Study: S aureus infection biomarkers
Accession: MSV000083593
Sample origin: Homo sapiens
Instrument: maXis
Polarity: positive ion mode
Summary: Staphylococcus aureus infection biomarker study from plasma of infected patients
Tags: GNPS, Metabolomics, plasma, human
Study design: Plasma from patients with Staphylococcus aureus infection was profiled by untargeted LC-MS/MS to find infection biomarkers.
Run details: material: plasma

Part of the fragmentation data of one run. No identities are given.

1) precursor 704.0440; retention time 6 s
(644.0134 : 999)|(645.0004 : 138)|(602.0249 : 109)|(503.1871 : 57)|(643.9341 : 53).

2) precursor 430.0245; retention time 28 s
(196.0330 : 999)|(372.0647 : 339)|(221.0011 : 267)|(210.0502 : 132)|(197.0357 : 116)|(373.0687 : 66)|(135.0013 : 51)|(104.9876 : 50)|(228.0028 : 41)|(191.0382 : 38)|(220.9711 : 37)|(315.0363 : 35).

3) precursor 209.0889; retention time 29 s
(146.0600 : 999)|(120.0432 : 335)|(132.0445 : 265)|(118.0651 : 234)|(117.0553 : 165)|(92.0473 : 148)|(174.0574 : 132)|(94.0668 : 120)|(137.0798 : 103)|(147.0609 : 89)|(91.0532 : 79)|(150.0503 : 72)|(136.0738 : 66)|(93.0582 : 63)|(151.0473 : 55)|(146.0380 : 53)|(133.0474 : 51).

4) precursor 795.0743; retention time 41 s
(644.0094 : 999)|(174.0521 : 171)|(645.0194 : 164)|(226.0451 : 73)|(643.9255 : 57)|(498.9136 : 47).

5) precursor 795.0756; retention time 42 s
(644.0089 : 999)|(644.9995 : 255)|(174.0515 : 169)|(226.0477 : 78)|(175.0540 : 58)|(646.0576 : 58)|(188.0684 : 54).

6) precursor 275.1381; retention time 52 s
(245.0803 : 999)|(126.0898 : 814)|(190.0850 : 474)|(227.0691 : 426)|(209.0584 : 282)|(199.0906 : 225)|(246.0849 : 109)|(178.0364 : 100)|(160.0267 : 86)|(202.0740 : 77)|(153.1011 : 62)|(184.0639 : 62)|(142.0157 : 60)|(214.0380 : 59)|(127.0939 : 57)|(228.0712 : 55)|(220.0854 : 53)|(232.0453 : 50)|(124.0052 : 44)|(98.0949 : 34)|(186.0408 : 34)|(125.1057 : 32)|(263.0873 : 32)|(200.0604 : 31)|(176.0228 : 31).

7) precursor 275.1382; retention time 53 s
(245.0797 : 999)|(126.0894 : 923)|(227.0683 : 551)|(190.0855 : 514)|(209.0586 : 290)|(199.0907 : 247)|(246.0825 : 110)|(160.0258 : 94)|(142.0163 : 88)|(127.0925 : 79)|(202.0725 : 67)|(178.0380 : 67)|(124.0052 : 62)|(132.0480 : 57)|(153.1013 : 56)|(232.0489 : 53)|(214.0383 : 52)|(98.0941 : 50)|(186.0418 : 48)|(125.1046 : 44)|(228.0715 : 44)|(204.0521 : 43)|(139.9973 : 39)|(166.0536 : 35)|(263.0891 : 34)|(176.0228 : 33)|(200.0586 : 32)|(220.0819 : 32).

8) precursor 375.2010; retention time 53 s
(188.0691 : 999)|(146.0586 : 404)|(126.0896 : 262)|(189.0726 : 120)|(144.0793 : 91)|(205.0951 : 77)|(154.0846 : 77)|(159.0905 : 65)|(147.0613 : 40)|(118.0641 : 40)|(170.0584 : 38)|(132.0786 : 32).

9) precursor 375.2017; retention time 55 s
(188.0690 : 999)|(146.0583 : 383)|(126.0901 : 243)|(144.0793 : 104)|(189.0719 : 92)|(154.0847 : 76)|(159.0892 : 64)|(205.0973 : 64)|(132.0788 : 48)|(170.0579 : 45)|(147.0619 : 40)|(118.0630 : 34).

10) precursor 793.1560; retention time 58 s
(172.1318 : 999)|(154.1215 : 316)|(173.1366 : 103)|(137.0925 : 58).

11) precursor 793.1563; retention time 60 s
(172.1320 : 999)|(154.1214 : 280)|(173.1360 : 117)|(137.0957 : 35).

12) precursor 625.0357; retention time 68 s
(622.0289 : 999)|(623.0319 : 363)|(540.0057 : 180)|(558.0151 : 60)|(477.9919 : 60)|(393.9716 : 50)|(475.9924 : 47)|(541.0074 : 46)|(331.9531 : 32)|(455.9857 : 31).

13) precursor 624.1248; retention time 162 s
(622.0284 : 999)|(540.0057 : 147)|(271.0581 : 106)|(477.9898 : 62)|(558.0140 : 50)|(393.9701 : 42)|(475.9922 : 36).

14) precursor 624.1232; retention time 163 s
(622.0291 : 999)|(271.0592 : 151)|(540.0049 : 150)|(477.9890 : 64)|(558.0159 : 50)|(393.9698 : 38)|(475.9944 : 33).

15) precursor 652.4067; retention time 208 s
(133.0844 : 999)|(177.1102 : 329)|(635.3828 : 150)|(89.0592 : 125)|(221.1372 : 114)|(265.1638 : 99)|(636.3829 : 97)|(652.4016 : 83)|(134.0859 : 79)|(135.0899 : 67)|(397.2417 : 59)|(309.1813 : 50)|(591.3601 : 41)|(157.0906 : 41)|(129.0962 : 40)|(283.1707 : 40)|(90.0638 : 37)|(159.1010 : 37)|(178.1134 : 33)|(412.3513 : 33)|(222.1442 : 32)|(155.0798 : 32)|(646.9214 : 32)|(84.0798 : 31)|(513.9482 : 30).

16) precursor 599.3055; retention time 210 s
(599.3084 : 999)|(581.2932 : 55)|(269.1353 : 45).

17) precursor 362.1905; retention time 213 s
(233.0706 : 999)|(321.1257 : 560)|(181.0389 : 488)|(248.9617 : 453)|(315.6637 : 426)|(281.0752 : 413)|(259.1202 : 409)|(207.0552 : 395)|(360.1910 : 386)|(245.0780 : 364)|(246.0878 : 351)|(252.0813 : 346)|(277.0955 : 342).

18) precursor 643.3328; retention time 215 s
(643.3343 : 999)|(602.0189 : 65)|(186.0606 : 47)|(581.9655 : 37)|(84.0771 : 31)|(374.0375 : 29)|(462.9207 : 28)|(501.1508 : 27).

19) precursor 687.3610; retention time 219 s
(687.3557 : 999)|(622.0235 : 78)|(79.0017 : 39)|(120.0785 : 37).

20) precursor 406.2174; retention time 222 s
(228.0674 : 999)|(200.0357 : 775)|(148.0865 : 549)|(271.1099 : 151)|(185.0245 : 57)|(208.1307 : 40)|(147.0774 : 38)|(168.0086 : 33)|(117.0694 : 31).

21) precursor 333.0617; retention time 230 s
(241.0963 : 999)|(226.0733 : 494)|(213.1014 : 311)|(255.1127 : 282)|(240.0879 : 258)|(283.1052 : 209)|(242.0992 : 204)|(212.0953 : 170)|(227.1167 : 155)|(229.0925 : 124)|(198.0781 : 104)|(227.0752 : 95)|(225.0671 : 79)|(257.1269 : 71)|(211.0830 : 59)|(210.0888 : 45)|(256.1167 : 44)|(184.1003 : 42)|(209.1112 : 34)|(199.0897 : 34)|(230.0994 : 33)|(182.0915 : 31).

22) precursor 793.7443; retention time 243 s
(213.0870 : 999)|(284.1240 : 527)|(514.1757 : 409)|(339.2022 : 394)|(183.1481 : 368)|(763.9366 : 278)|(203.0666 : 256)|(211.1433 : 201)|(230.1136 : 154)|(214.0917 : 142)|(443.1393 : 140)|(197.1260 : 138)|(185.0910 : 130)|(764.4435 : 129)|(185.0551 : 120)|(515.1701 : 113)|(169.1320 : 108)|(298.1759 : 108)|(340.2029 : 101)|(280.1664 : 97)|(231.0555 : 93)|(717.0656 : 92)|(228.1700 : 88)|(328.1132 : 85)|(764.9339 : 83)|(285.1287 : 82)|(486.1792 : 82)|(183.1127 : 81).

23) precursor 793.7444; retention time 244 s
(213.0861 : 999)|(284.1226 : 570)|(339.2015 : 289)|(183.1488 : 279)|(211.1459 : 216)|(514.1776 : 174)|(443.1372 : 173)|(764.4378 : 158)|(197.1302 : 133)|(185.0580 : 124)|(203.0649 : 123)|(169.0966 : 108)|(763.9325 : 105)|(230.1143 : 102)|(328.1151 : 95)|(340.2049 : 94)|(285.1259 : 93)|(231.0636 : 91)|(298.1761 : 90)|(214.0896 : 78)|(339.1469 : 76)|(242.1499 : 71)|(425.1294 : 71)|(515.1802 : 71)|(208.1062 : 69)|(322.1794 : 67)|(129.1035 : 66)|(185.0949 : 59).

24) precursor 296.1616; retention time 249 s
(285.1578 : 999)|(211.1217 : 969)|(124.0742 : 912)|(225.1384 : 538)|(136.0740 : 492)|(110.0570 : 487)|(271.1425 : 480)|(164.0687 : 464)|(125.0831 : 437)|(270.1353 : 359)|(286.1605 : 248)|(283.1405 : 213)|(180.0979 : 202)|(96.0782 : 175)|(212.1312 : 170)|(269.1270 : 162)|(224.1313 : 155)|(165.0715 : 151)|(239.1508 : 143)|(210.1110 : 135)|(226.1485 : 129)|(196.0994 : 123)|(162.0895 : 118)|(284.1477 : 107)|(272.1457 : 103)|(282.1396 : 100)|(265.1317 : 89)|(223.1233 : 87).

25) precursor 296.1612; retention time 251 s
(124.0732 : 999)|(211.1222 : 849)|(110.0575 : 694)|(285.1570 : 680)|(212.1288 : 540)|(225.1367 : 530)|(136.0772 : 425)|(283.1441 : 290)|(164.0631 : 281)|(269.1232 : 270)|(270.1341 : 265)|(125.0788 : 238)|(210.1127 : 195)|(197.1055 : 177)|(224.1279 : 172)|(271.1439 : 165)|(196.0959 : 134)|(284.1457 : 124)|(239.1558 : 122)|(180.1084 : 110)|(286.1652 : 105)|(152.0671 : 100)|(80.0524 : 99)|(165.0704 : 92)|(126.0843 : 86)|(162.0892 : 86)|(213.1296 : 86)|(282.1477 : 84).

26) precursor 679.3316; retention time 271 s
(192.1015 : 999)|(301.1544 : 475)|(204.1026 : 309)|(264.0851 : 201)|(389.1722 : 198)|(343.1617 : 191)|(622.0234 : 156)|(317.1827 : 154)|(430.1718 : 132)|(327.1591 : 118)|(492.2412 : 107)|(357.1878 : 96)|(429.1623 : 93)|(367.1630 : 92)|(220.0927 : 91)|(299.1008 : 89)|(299.1319 : 88)|(193.1003 : 83)|(266.0956 : 82)|(554.2487 : 82)|(372.1377 : 79)|(291.1709 : 72)|(302.1671 : 70)|(536.2480 : 69)|(369.1498 : 65)|(555.2454 : 65)|(493.2482 : 64)|(186.0848 : 64).

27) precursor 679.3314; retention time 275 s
(192.1002 : 999)|(343.1619 : 291)|(429.1658 : 203)|(301.1526 : 201)|(317.1842 : 140)|(389.1729 : 138)|(220.0985 : 135)|(264.0858 : 130)|(492.2489 : 125)|(193.1014 : 112)|(357.1813 : 107)|(166.0888 : 89)|(430.1614 : 74)|(204.1034 : 70)|(554.2424 : 65)|(302.1517 : 58)|(383.1606 : 56)|(622.0097 : 51)|(390.1620 : 44)|(291.1713 : 42)|(367.1597 : 41)|(219.0905 : 41)|(592.3067 : 41)|(536.2374 : 40)|(289.1459 : 40)|(299.1387 : 40)|(429.1326 : 39)|(591.3088 : 38).

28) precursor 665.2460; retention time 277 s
(315.1323 : 999)|(315.0984 : 813)|(233.0921 : 570)|(205.0964 : 275)|(316.1375 : 254)|(188.0645 : 217)|(187.0846 : 160)|(443.1330 : 158)|(234.0945 : 126)|(305.1458 : 122)|(232.0835 : 122)|(316.1104 : 115)|(291.0956 : 96)|(333.1077 : 96)|(162.0540 : 83)|(206.1001 : 73)|(148.0695 : 66)|(529.2040 : 66)|(511.1865 : 58)|(215.0855 : 57)|(528.1825 : 55)|(297.0833 : 53)|(331.1325 : 50)|(305.1055 : 49)|(229.0940 : 48)|(243.1205 : 47)|(231.0762 : 45)|(269.1069 : 45).

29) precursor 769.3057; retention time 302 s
(207.1119 : 999)|(120.0781 : 659)|(159.0905 : 355)|(235.1060 : 208)|(129.0986 : 170)|(110.0670 : 142)|(136.0767 : 138)|(162.0864 : 138)|(382.1764 : 108)|(208.1161 : 106)|(130.0614 : 95)|(201.0870 : 86)|(244.0875 : 80)|(132.0766 : 79)|(355.1888 : 64)|(182.0787 : 63)|(209.0631 : 59)|(315.1287 : 58)|(209.1145 : 58)|(227.1041 : 58)|(133.0585 : 57)|(240.1334 : 57)|(157.0616 : 57)|(255.1442 : 55)|(199.1088 : 54)|(283.1549 : 53)|(103.0536 : 53)|(201.1214 : 52).

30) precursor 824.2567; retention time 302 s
(207.1127 : 999)|(120.0795 : 485)|(159.0920 : 310)|(129.1021 : 297)|(235.1056 : 208)|(208.1120 : 185)|(110.0697 : 150)|(310.1740 : 137)|(227.0998 : 129)|(201.0847 : 124)|(136.0735 : 121)|(130.0623 : 109)|(217.0950 : 103)|(233.1613 : 98)|(162.0906 : 97)|(658.3531 : 83)|(315.1270 : 77)|(364.1607 : 74)|(86.0867 : 74)|(244.0991 : 73)|(382.1734 : 73)|(226.1166 : 72)|(258.0975 : 71)|(115.0519 : 68)|(185.1658 : 64)|(271.1228 : 64)|(240.1287 : 64)|(187.0706 : 55).

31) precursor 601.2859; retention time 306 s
(299.1365 : 999)|(476.2159 : 399)|(477.2235 : 397)|(300.1422 : 347)|(285.1209 : 234)|(313.1531 : 190)|(478.2319 : 146)|(445.1971 : 109)|(404.1983 : 103)|(301.1488 : 101)|(243.1140 : 66)|(303.1358 : 59)|(344.1751 : 58)|(255.1145 : 57)|(390.1779 : 55)|(286.1245 : 55)|(582.2519 : 48)|(599.2847 : 48)|(225.1044 : 47)|(418.2119 : 45)|(301.1132 : 45)|(267.1108 : 43)|(314.1579 : 41)|(239.1162 : 41)|(331.1708 : 39)|(405.1970 : 31)|(446.1979 : 31).

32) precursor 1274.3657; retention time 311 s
(230.1130 : 999)|(358.1718 : 706)|(462.2189 : 490)|(226.1174 : 380)|(761.4014 : 320)|(575.3060 : 315)|(354.1738 : 260)|(129.1023 : 253)|(874.4823 : 253)|(359.1682 : 248)|(101.0700 : 180)|(729.2821 : 176)|(598.2408 : 171)|(583.2893 : 161)|(195.0750 : 146)|(337.1435 : 145)|(875.4775 : 143)|(674.3699 : 143)|(762.4055 : 133)|(159.0912 : 133)|(341.1487 : 127)|(469.2005 : 127)|(711.3342 : 119)|(119.0810 : 115)|(247.1365 : 114)|(245.0752 : 108)|(136.0732 : 101)|(231.1138 : 99).

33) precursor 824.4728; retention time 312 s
(207.1105 : 999)|(120.0798 : 527)|(129.1004 : 322)|(235.1048 : 270)|(159.0908 : 225)|(208.1146 : 189)|(162.0942 : 151)|(136.0753 : 131)|(244.0922 : 130)|(227.1021 : 99)|(217.1032 : 94)|(110.0672 : 88)|(187.0711 : 84)|(101.0705 : 75)|(355.2005 : 75)|(166.0548 : 72)|(187.1057 : 68)|(269.1212 : 67)|(267.1496 : 65)|(236.1091 : 65)|(536.2682 : 63)|(185.1010 : 61)|(110.0513 : 57)|(233.1691 : 55)|(169.0920 : 55)|(364.1693 : 55)|(160.0891 : 54)|(298.1042 : 52).

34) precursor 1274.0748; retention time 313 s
(230.1127 : 999)|(358.1696 : 776)|(226.1180 : 399)|(462.2188 : 336)|(761.4036 : 330)|(575.3036 : 322)|(129.1019 : 283)|(354.1721 : 268)|(874.4882 : 249)|(359.1733 : 218)|(136.0747 : 182)|(242.1851 : 177)|(729.2856 : 174)|(469.1991 : 173)|(762.4025 : 170)|(231.1157 : 131)|(119.0795 : 128)|(247.1370 : 127)|(341.1468 : 121)|(257.1256 : 119)|(598.2548 : 119)|(159.0902 : 112)|(245.0744 : 111)|(576.3047 : 102)|(711.3430 : 99)|(583.2843 : 93)|(101.0700 : 91)|(875.4858 : 90).

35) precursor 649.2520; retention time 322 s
(299.1378 : 999)|(300.1420 : 183)|(326.1243 : 127)|(445.1962 : 70)|(301.1157 : 55)|(255.1141 : 51)|(428.1555 : 47)|(649.2505 : 41)|(327.1309 : 35)|(301.1417 : 33).

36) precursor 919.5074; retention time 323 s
(472.3055 : 999)|(187.1064 : 283)|(473.3020 : 182)|(414.2942 : 175)|(207.1128 : 148)|(120.0802 : 97)|(415.2970 : 95)|(203.0669 : 92)|(184.0683 : 87)|(235.1046 : 85)|(432.3210 : 62)|(302.1396 : 57)|(188.1074 : 55)|(215.1044 : 54)|(240.1340 : 45)|(480.5843 : 43)|(484.9878 : 42)|(86.0915 : 41)|(187.0754 : 40)|(321.1508 : 40)|(129.0987 : 39)|(185.0912 : 39)|(258.1411 : 39)|(84.0787 : 38).

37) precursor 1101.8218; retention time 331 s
(416.2121 : 999)|(248.1218 : 438)|(136.0737 : 335)|(120.0792 : 315)|(417.2117 : 190)|(440.2097 : 184)|(129.1007 : 180)|(147.0751 : 168)|(398.2061 : 132)|(230.1168 : 129)|(169.0953 : 125)|(702.3407 : 115)|(270.1456 : 108)|(216.0977 : 91)|(398.1691 : 87)|(283.1385 : 79)|(815.4259 : 76)|(130.0501 : 72)|(645.3247 : 72)|(229.1167 : 68)|(262.1183 : 68)|(231.0966 : 65)|(556.2695 : 61)|(594.2586 : 61)|(201.1265 : 56)|(422.2057 : 55)|(249.1228 : 55)|(580.2580 : 54).

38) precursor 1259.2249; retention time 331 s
(416.2126 : 999)|(248.1228 : 418)|(440.2140 : 205)|(417.2143 : 177)|(270.1440 : 143)|(147.0754 : 138)|(129.1004 : 118)|(398.2033 : 109)|(136.0755 : 97)|(120.0794 : 88)|(169.0976 : 80)|(702.3361 : 76)|(311.1671 : 63)|(230.1155 : 57)|(422.2031 : 56)|(251.0994 : 53)|(101.0714 : 52)|(441.2171 : 51)|(216.0966 : 49)|(231.0942 : 49)|(269.1271 : 46)|(249.1228 : 45)|(399.2028 : 45)|(252.1331 : 41)|(544.2836 : 40)|(130.0503 : 39)|(815.4257 : 38)|(556.2770 : 38).

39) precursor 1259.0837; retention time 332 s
(416.2154 : 999)|(248.1234 : 394)|(440.2107 : 203)|(417.2142 : 190)|(147.0755 : 150)|(270.1422 : 150)|(136.0737 : 150)|(398.2057 : 118)|(702.3402 : 93)|(422.1992 : 68)|(544.2728 : 65)|(216.0946 : 64)|(230.1156 : 62)|(231.0997 : 60)|(130.0484 : 60)|(399.1923 : 58)|(129.1010 : 55)|(120.0794 : 54)|(169.0968 : 54)|(311.1455 : 51)|(319.1601 : 50)|(101.0690 : 48)|(201.1254 : 47)|(234.1236 : 46)|(418.2254 : 46)|(229.1138 : 44)|(283.1401 : 40)|(251.1095 : 39).

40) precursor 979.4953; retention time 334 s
(416.2112 : 999)|(136.0742 : 794)|(120.0788 : 667)|(248.1228 : 632)|(440.2093 : 323)|(147.0757 : 295)|(417.2122 : 246)|(216.0973 : 244)|(129.0999 : 238)|(398.1964 : 206)|(276.1332 : 186)|(231.0966 : 176)|(169.0956 : 172)|(270.1432 : 166)|(544.2723 : 159)|(439.1958 : 150)|(230.1167 : 145)|(101.0686 : 130)|(702.3445 : 130)|(815.4249 : 128)|(219.1505 : 127)|(594.2557 : 125)|(379.1640 : 122)|(311.1385 : 122)|(130.0490 : 122)|(201.1178 : 121)|(283.1455 : 121)|(173.1261 : 119).

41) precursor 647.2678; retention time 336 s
(299.1369 : 999)|(441.1607 : 193)|(300.1428 : 164)|(301.1184 : 139)|(443.1776 : 130)|(286.1328 : 95)|(329.1523 : 94)|(520.2162 : 89)|(190.0818 : 79)|(271.1075 : 76)|(327.1347 : 75)|(645.2920 : 73)|(444.1825 : 65)|(442.1701 : 61)|(115.0395 : 57)|(84.0767 : 54)|(205.0974 : 50)|(207.1111 : 50)|(411.1519 : 50)|(255.1110 : 49)|(287.1296 : 41)|(241.0990 : 41)|(188.0685 : 40)|(233.0929 : 39)|(331.1280 : 39)|(189.1027 : 38)|(299.0820 : 38)|(317.1050 : 36).

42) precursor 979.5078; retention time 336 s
(416.2118 : 999)|(136.0751 : 738)|(120.0804 : 531)|(248.1245 : 518)|(440.2116 : 385)|(216.0977 : 359)|(417.2141 : 260)|(129.1000 : 257)|(270.1457 : 257)|(398.2022 : 250)|(147.0743 : 246)|(230.1134 : 177)|(130.0473 : 167)|(262.1159 : 164)|(283.1413 : 147)|(169.0955 : 143)|(247.1411 : 120)|(379.1635 : 115)|(137.0788 : 113)|(201.1198 : 112)|(234.1283 : 110)|(249.1301 : 103)|(311.1374 : 102)|(815.4188 : 100)|(84.0789 : 99)|(702.3403 : 99)|(233.1658 : 93)|(644.2971 : 93).

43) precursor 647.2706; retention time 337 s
(299.1393 : 999)|(300.1412 : 180)|(313.1525 : 167)|(647.2680 : 167)|(645.2846 : 145)|(301.1162 : 127)|(520.2059 : 112)|(443.1809 : 107)|(129.1043 : 107)|(327.1302 : 97)|(205.0963 : 95)|(441.1682 : 95)|(255.1085 : 89)|(190.0836 : 86)|(301.1539 : 82)|(188.0734 : 76)|(413.1336 : 75)|(284.1069 : 70)|(395.1272 : 69)|(403.1573 : 67)|(314.1603 : 67)|(272.1096 : 64)|(173.0883 : 63)|(343.1316 : 63)|(414.1320 : 61)|(207.1142 : 59)|(313.1108 : 57)|(204.0922 : 57).

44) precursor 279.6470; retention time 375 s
(184.0730 : 999)|(124.9988 : 599)|(190.9623 : 390)|(216.9781 : 321)|(136.9293 : 305)|(240.0998 : 219)|(104.1053 : 211)|(181.0270 : 204)|(172.9502 : 198)|(162.9470 : 139)|(110.9749 : 131)|(185.0759 : 127)|(98.9847 : 126)|(198.9649 : 114)|(154.9391 : 111)|(166.0608 : 102)|(257.1090 : 92)|(146.9971 : 86)|(130.9993 : 85)|(189.0418 : 84)|(210.9657 : 78)|(86.0962 : 69)|(118.9192 : 69)|(180.9549 : 67)|(228.9829 : 59)|(163.0145 : 51)|(165.0078 : 50)|(245.1029 : 46).

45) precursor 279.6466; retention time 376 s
(184.0719 : 999)|(216.9763 : 454)|(190.9630 : 365)|(124.9991 : 330)|(172.9487 : 208)|(136.9297 : 196)|(86.0930 : 158)|(181.0289 : 155)|(180.9583 : 150)|(228.9789 : 145)|(104.1075 : 135)|(162.9418 : 133)|(240.1039 : 117)|(198.9649 : 81)|(98.9830 : 76)|(239.0899 : 76)|(161.0145 : 71)|(190.9234 : 71)|(207.0567 : 70)|(110.9713 : 69)|(210.9700 : 60)|(219.0545 : 59)|(133.0990 : 58)|(165.0055 : 58)|(167.0337 : 57)|(197.0851 : 54)|(253.1123 : 54)|(131.0847 : 53).

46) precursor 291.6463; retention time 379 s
(184.0727 : 999)|(216.9790 : 444)|(104.1059 : 408)|(198.9689 : 273)|(190.9603 : 211)|(228.9766 : 200)|(180.9564 : 175)|(172.9491 : 134)|(162.9463 : 125)|(124.9899 : 111)|(136.9283 : 103)|(181.0252 : 101)|(86.0959 : 91)|(105.0657 : 88)|(130.9992 : 88)|(255.1306 : 87)|(192.9558 : 84)|(117.0678 : 74)|(119.0834 : 72)|(179.0279 : 69)|(258.0374 : 67)|(112.9901 : 67)|(154.9418 : 65)|(154.9128 : 63)|(93.0030 : 62)|(240.0984 : 60)|(130.0717 : 60)|(211.0435 : 56).

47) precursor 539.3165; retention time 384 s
(483.2470 : 999)|(104.1057 : 498)|(184.0726 : 310)|(146.9796 : 215)|(337.2712 : 154)|(337.2079 : 132)|(180.9556 : 113)|(439.2213 : 109)|(483.1958 : 75)|(105.1104 : 74)|(121.0993 : 74)|(240.0957 : 69)|(484.2576 : 65)|(315.1184 : 60)|(502.3357 : 54)|(256.1219 : 51)|(478.3208 : 50).

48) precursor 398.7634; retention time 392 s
(337.2088 : 999)|(319.1953 : 396)|(163.0141 : 277)|(125.0001 : 233)|(338.2089 : 216)|(184.0745 : 167)|(181.0224 : 139)|(216.9805 : 134)|(355.2144 : 123)|(320.1996 : 116)|(313.2091 : 110)|(339.2263 : 98)|(252.1393 : 81)|(331.2140 : 80)|(190.9628 : 65)|(115.9571 : 59)|(213.9674 : 54)|(165.0102 : 52)|(239.0625 : 52)|(321.2123 : 50)|(360.2186 : 49)|(337.1374 : 49)|(132.9754 : 47)|(98.9894 : 45)|(219.8468 : 45)|(297.2918 : 44)|(228.9835 : 44)|(343.1941 : 44).

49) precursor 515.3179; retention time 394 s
(459.2500 : 999)|(104.1062 : 581)|(313.2746 : 338)|(478.3310 : 203)|(146.9815 : 166)|(184.0734 : 122)|(216.9789 : 90)|(449.1984 : 60)|(478.2631 : 59)|(240.0999 : 56)|(479.3346 : 54)|(198.9678 : 42)|(314.2770 : 42)|(460.2581 : 41)|(86.0960 : 39)|(437.2018 : 35)|(162.9480 : 35)|(334.9633 : 35)|(254.9950 : 34).

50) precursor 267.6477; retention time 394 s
(190.9620 : 999)|(184.0736 : 916)|(104.1063 : 732)|(216.9775 : 719)|(198.9676 : 365)|(172.9532 : 339)|(124.9991 : 287)|(136.9320 : 274)|(154.9414 : 257)|(112.9906 : 233)|(180.9567 : 191)|(228.9767 : 186)|(149.0117 : 162)|(162.9454 : 150)|(131.0001 : 130)|(192.9604 : 109)|(210.9692 : 95)|(118.9169 : 89)|(258.0457 : 89)|(141.0309 : 69)|(214.9608 : 63)|(226.0134 : 56)|(104.0786 : 54)|(163.0114 : 53)|(185.0812 : 45)|(196.9507 : 45)|(181.0251 : 44)|(98.9824 : 43).

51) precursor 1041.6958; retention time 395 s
(496.3421 : 999)|(546.3585 : 955)|(184.0733 : 481)|(547.3622 : 287)|(497.3452 : 261)|(104.1061 : 241)|(1041.6975 : 146)|(478.3336 : 56)|(548.3636 : 53)|(528.3464 : 50)|(498.3489 : 39)|(518.3241 : 39).
